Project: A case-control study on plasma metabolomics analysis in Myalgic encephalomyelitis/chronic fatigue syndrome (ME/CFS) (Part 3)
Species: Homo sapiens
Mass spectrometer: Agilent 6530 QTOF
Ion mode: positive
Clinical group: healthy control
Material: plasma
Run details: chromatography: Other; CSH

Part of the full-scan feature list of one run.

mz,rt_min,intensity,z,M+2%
242.226,11.90,4.4e3,-,-
1435.385,11.90,3.4e3,1,-
338.091,11.91,2.6e3,-,-
144.174,11.91,1.0e4,-,-
198.861,11.91,3.0e3,-,-
393.286,11.91,2.8e3,-,-
440.215,11.91,2.8e3,-,-
275.277,11.91,2.7e3,-,-
450.358,11.91,2.4e3,-,-
751.562,11.92,1.1e4,-,-
494.406,11.92,3.1e3,-,-
949.887,11.92,2.6e3,-,-
593.955,11.92,2.6e3,-,-
151.098,11.93,2.4e3,-,-
948.896,11.94,3.0e3,-,-
974.910,11.95,3.1e3,-,-
836.815,11.95,2.8e3,1,-
764.575,11.95,1.1e4,-,-
124.089,11.95,7.4e3,-,-
256.819,11.95,3.5e3,-,-
666.617,11.95,2.6e3,-,-
695.145,11.96,4.6e3,1,-
236.167,11.96,3.0e3,-,-
196.864,11.96,2.9e3,-,-
822.802,11.96,2.9e3,1,-
778.615,11.96,2.6e3,-,-
751.694,11.96,2.6e3,-,-
524.880,11.96,2.5e3,-,-
544.918,11.96,2.4e3,-,-
368.267,11.97,4.0e3,-,-
198.181,11.97,2.8e3,-,-
464.374,11.98,7.2e3,-,-
138.906,11.98,4.3e3,-,-
242.122,11.98,3.5e3,-,-
494.412,11.98,3.0e3,-,-
548.927,11.99,3.6e3,-,-
1060.009,11.99,3.1e3,-,-
265.146,11.99,2.6e3,-,-
992.948,11.99,2.5e3,-,-
962.908,12.00,8.2e3,1,-
988.925,12.00,7.2e3,1,39
936.891,12.00,6.8e3,1,23
1032.977,12.00,4.9e3,1,-
1047.000,12.00,2.5e3,1,-
772.788,12.00,4.4e3,-,-
450.357,12.00,3.2e3,-,-
254.822,12.00,3.0e3,-,-
481.403,12.00,3.0e3,-,-
1006.966,12.00,2.8e3,1,-
1020.987,12.00,2.8e3,-,-
165.112,12.00,2.5e3,-,-
302.143,12.01,3.1e3,-,-
1224.921,12.01,2.4e3,-,-
440.220,12.02,2.5e3,-,-
390.285,12.03,4.0e3,-,-
258.098,12.03,3.0e3,-,-
950.906,12.04,6.0e3,1,-
269.250,12.04,3.7e3,-,-
1281.050,12.04,2.9e3,-,-
881.828,12.04,2.8e3,-,-
976.916,12.04,2.7e3,-,-
252.227,12.05,5.0e3,-,-
1282.051,12.05,4.1e3,-,-
1351.121,12.05,3.2e3,1,-
136.067,12.05,2.9e3,-,-
664.457,12.05,2.7e3,-,-
315.235,12.05,2.6e3,-,-
946.896,12.05,2.5e3,-,-
140.903,12.05,3.3e3,-,-
876.800,12.05,2.8e3,-,-
964.919,12.07,3.6e3,1,-
533.904,12.08,3.9e3,1,-
393.289,12.08,3.5e3,-,-
990.944,12.08,3.4e3,-,-
1016.953,12.08,2.8e3,1,-
195.123,12.08,2.7e3,-,-
1032.872,12.09,3.4e3,1,66
824.769,12.10,5.2e3,1,-
436.331,12.10,2.9e3,-,-
852.799,12.10,8.6e3,-,-
909.860,12.10,3.0e3,-,-
300.146,12.11,5.4e3,-,-
894.843,12.11,4.0e3,1,-
960.834,12.11,3.1e3,-,-
506.420,12.11,2.5e3,-,-
281.271,12.11,2.4e3,-,-
548.928,12.12,4.3e3,-,-
249.251,12.12,3.4e3,-,-
167.153,12.12,3.0e3,-,-
256.821,12.12,2.5e3,-,-
518.890,12.12,2.5e3,-,-
880.828,12.13,5.9e3,-,-
923.999,12.13,2.5e3,-,-
124.088,12.14,7.0e3,-,-
922.879,12.14,5.2e3,1,-
853.802,12.14,4.9e3,-,-
1391.180,12.14,2.9e3,-,-
494.412,12.14,2.7e3,-,-
1160.013,12.14,2.5e3,-,-
607.973,12.14,2.4e3,-,-
